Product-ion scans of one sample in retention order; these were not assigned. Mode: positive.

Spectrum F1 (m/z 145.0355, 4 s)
84.9600 18
97.0077 5
121.9663 13
122.0194 100
126.9557 5

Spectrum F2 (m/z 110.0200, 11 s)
69.9344 13
72.9376 10
77.9990 18
87.0043 100
88.0046 4
96.0097 8
97.0098 4
105.0034 4

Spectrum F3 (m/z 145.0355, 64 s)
84.9599 12
97.0078 6
98.0602 4
118.0652 16
121.9663 8
122.0194 100
126.9559 4

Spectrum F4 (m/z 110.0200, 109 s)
67.0547 4
69.9346 17
72.9374 5
77.9989 17
87.0042 100
88.0042 4
96.0095 13
97.0094 5
100.0244 5
105.0035 9

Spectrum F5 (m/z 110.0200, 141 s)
69.9344 12
72.9376 6
77.9989 12
87.0043 100
88.0044 11
96.0095 7
97.0096 7
105.0035 5

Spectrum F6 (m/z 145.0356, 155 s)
84.9599 12
97.0077 6
104.0089 3
121.9663 14
122.0194 100

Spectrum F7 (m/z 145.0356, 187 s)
62.9296 3
84.9599 11
97.0078 6
121.9663 17
122.0194 100

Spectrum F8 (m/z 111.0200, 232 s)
69.9345 16
70.9422 49
70.9583 28
77.9990 15
87.0042 74
88.0044 100
88.9525 20
89.0020 27
97.0097 47
98.0072 9

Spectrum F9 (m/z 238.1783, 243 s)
53.9662 5
109.1070 8
174.9018 12
192.9120 12
210.9220 14
216.9040 8
220.1255 8
238.1779 100

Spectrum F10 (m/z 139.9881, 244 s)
56.9654 9
57.9354 15
67.9353 5
74.0968 47
98.9615 8
114.0892 4
116.9722 100
139.9899 3

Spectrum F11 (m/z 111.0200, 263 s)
69.9344 13
70.9422 30
70.9583 30
87.0043 58
88.0044 100
88.9526 11
88.9686 8
89.0021 24
97.0097 43
98.0075 12

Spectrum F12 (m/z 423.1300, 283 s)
59.9071 6
152.9104 8
189.8635 6
242.0657 6
333.1302 54
423.1264 100

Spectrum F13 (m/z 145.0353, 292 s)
55.9349 3
62.9295 12
84.9599 7
97.0078 5
103.9557 9
104.0088 4
120.9651 6
121.9663 67
122.0194 100
122.9639 4

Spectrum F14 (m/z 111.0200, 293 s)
69.9344 14
70.9422 27
70.9583 25
77.9991 10
87.0043 52
88.0044 100
88.9526 9
89.0021 26
97.0097 44
98.0075 11

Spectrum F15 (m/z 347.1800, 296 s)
94.8983 7
223.0946 75
228.7356 8
233.7368 8
347.1836 100

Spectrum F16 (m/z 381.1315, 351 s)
50.0857 2
52.1521 2
55.1946 2
63.2952 2
118.5618 2
151.3475 3
381.1314 100

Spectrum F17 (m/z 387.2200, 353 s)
51.0335 5
166.9354 6
232.1902 6
370.3157 7
380.9858 6
387.2153 100

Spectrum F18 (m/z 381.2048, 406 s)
64.9540 19
89.9895 20
129.0477 49
145.0427 50
159.8621 22
179.9554 20
184.9003 20
221.1152 100

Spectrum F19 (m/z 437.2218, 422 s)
77.0789 5
180.0322 5
317.1794 100
318.1828 20
335.1904 25

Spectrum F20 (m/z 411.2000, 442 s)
157.0163 39
181.0523 33
185.0108 32
201.0061 33
215.0215 50
229.0371 42
243.0161 45
257.0317 41
336.1708 50
411.2047 100

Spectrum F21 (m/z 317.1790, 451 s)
56.9653 3
57.8894 1
97.1023 1
128.9846 1
161.0128 1
192.8581 1
317.1791 100

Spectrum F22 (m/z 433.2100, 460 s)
113.0003 32
134.9593 20
150.9904 12
152.9701 7
166.9858 31
169.0264 70
174.9905 6
194.9799 100
233.0327 6
313.2745 7

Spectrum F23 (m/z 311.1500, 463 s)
131.0003 30
143.0003 22
157.0162 14
170.9951 19
174.9903 55
181.0524 14
185.0109 41
189.0058 100
199.0266 27
203.0214 39

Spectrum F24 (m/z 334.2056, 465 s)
131.0232 7
216.1007 7
293.1791 41
311.1895 100
328.9657 7

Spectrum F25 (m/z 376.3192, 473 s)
203.9831 4
265.0705 4
286.9247 4
333.1528 7
334.1566 6
335.1675 100
336.1710 21
376.3197 78

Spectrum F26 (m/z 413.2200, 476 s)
157.0163 31
166.9848 31
171.0320 33
181.0524 34
189.0065 32
231.0172 49
245.0323 100
259.0479 98
273.0635 40
413.2211 91

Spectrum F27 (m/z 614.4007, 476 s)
55.9349 16
72.9374 14
90.9480 6
151.9767 5
275.0759 4
277.0899 5
278.0967 6
291.1049 4
334.1590 100
450.5507 4

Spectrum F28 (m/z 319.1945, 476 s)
56.9653 5
81.0704 8
83.0859 6
300.1377 5
319.1948 100

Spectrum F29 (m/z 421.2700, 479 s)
98.9848 9
113.0001 50
123.8379 7
167.1876 8
169.0261 100
171.1384 28
184.0736 12
191.9267 7
207.2353 7
416.7821 8

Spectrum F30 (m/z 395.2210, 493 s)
116.9722 40
158.9952 41
173.0110 69
174.9900 77
177.0058 41
185.0114 34
189.0061 77
313.1670 51
331.1780 100
349.1889 65

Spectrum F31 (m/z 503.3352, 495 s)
135.0281 5
166.0045 6
167.0683 29
264.2690 100
265.2723 30
314.2947 5
347.1368 6
359.2528 5
481.1046 9
503.3314 56

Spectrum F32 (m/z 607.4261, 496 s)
55.9350 100
71.9296 54
72.9374 89
90.9478 80
113.9766 35
128.9633 34
131.9871 38
151.9769 38
329.1774 37
342.1498 34

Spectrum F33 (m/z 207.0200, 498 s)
115.9642 100
116.9725 5
133.9748 28
156.9909 4
165.9911 8
184.0018 14

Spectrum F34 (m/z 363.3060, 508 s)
57.0706 7
100.9785 5
157.1012 11
184.0729 7
197.1311 5
211.1486 9
223.1492 8
290.1270 6
361.6666 5
363.3054 100

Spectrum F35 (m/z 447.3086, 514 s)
79.9119 2
184.0737 17
359.2546 3
447.3082 100

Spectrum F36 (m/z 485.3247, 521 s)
51.9839 4
70.0135 5
111.9939 4
144.1703 4
188.2147 5
207.0035 5
453.2968 25
485.3232 100

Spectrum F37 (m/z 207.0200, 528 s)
115.9643 100
133.9748 28
156.9908 4
165.9913 8
184.0016 13

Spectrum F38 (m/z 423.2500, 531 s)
116.9722 31
158.9953 35
173.0109 72
174.9902 63
177.0061 50
189.0058 94
199.0256 31
341.1972 43
359.2096 100
377.2211 59

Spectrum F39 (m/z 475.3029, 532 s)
57.0704 17
90.9769 6
134.9818 16
251.0472 73
307.1086 64
341.3069 7
363.1273 4
363.1722 100
364.1769 15
419.2330 15

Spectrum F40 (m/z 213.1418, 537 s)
121.9568 21
129.0480 21
130.9331 6
131.9298 39
145.0430 36
148.9688 5
149.9406 90
172.9562 6
195.1313 24
213.1422 100

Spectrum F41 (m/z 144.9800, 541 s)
62.9295 17
103.9556 12
121.9662 100
144.9822 4

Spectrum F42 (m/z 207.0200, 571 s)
115.9642 100
116.9725 4
133.9749 30
156.9918 4
165.9910 9
184.0018 16

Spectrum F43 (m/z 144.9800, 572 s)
62.9295 17
103.9557 11
121.9663 100
144.9823 4

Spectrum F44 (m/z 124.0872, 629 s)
74.9380 5
115.9643 9
116.9720 28
124.0871 100

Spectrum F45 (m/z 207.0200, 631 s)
115.9642 100
116.9724 7
133.9746 31
165.9913 8
184.0020 21

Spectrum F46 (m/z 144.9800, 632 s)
62.9295 18
103.9557 16
121.9663 100

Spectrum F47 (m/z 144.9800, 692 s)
62.9295 18
103.9557 11
121.9663 100
144.9823 4

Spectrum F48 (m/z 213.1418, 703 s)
129.0480 24
129.1529 3
131.0274 5
131.9296 5
145.0425 25
149.9403 4
179.1006 5
195.1312 23
197.1105 6
213.1420 100

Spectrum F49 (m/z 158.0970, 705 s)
62.9295 12
76.9333 2
90.9768 39
102.0914 9
116.9724 4
117.9598 13
121.9663 37
135.9820 49
139.0683 3
158.0967 100

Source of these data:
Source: Mus musculus
Mass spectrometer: Q Exactive
Sample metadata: sex: female; material: bladder; method: C18 reverse phase, positive ESI, Q Exactive; extract: methanol-water (1:1)
Project: ABX 3D Mouse Plates 17-21
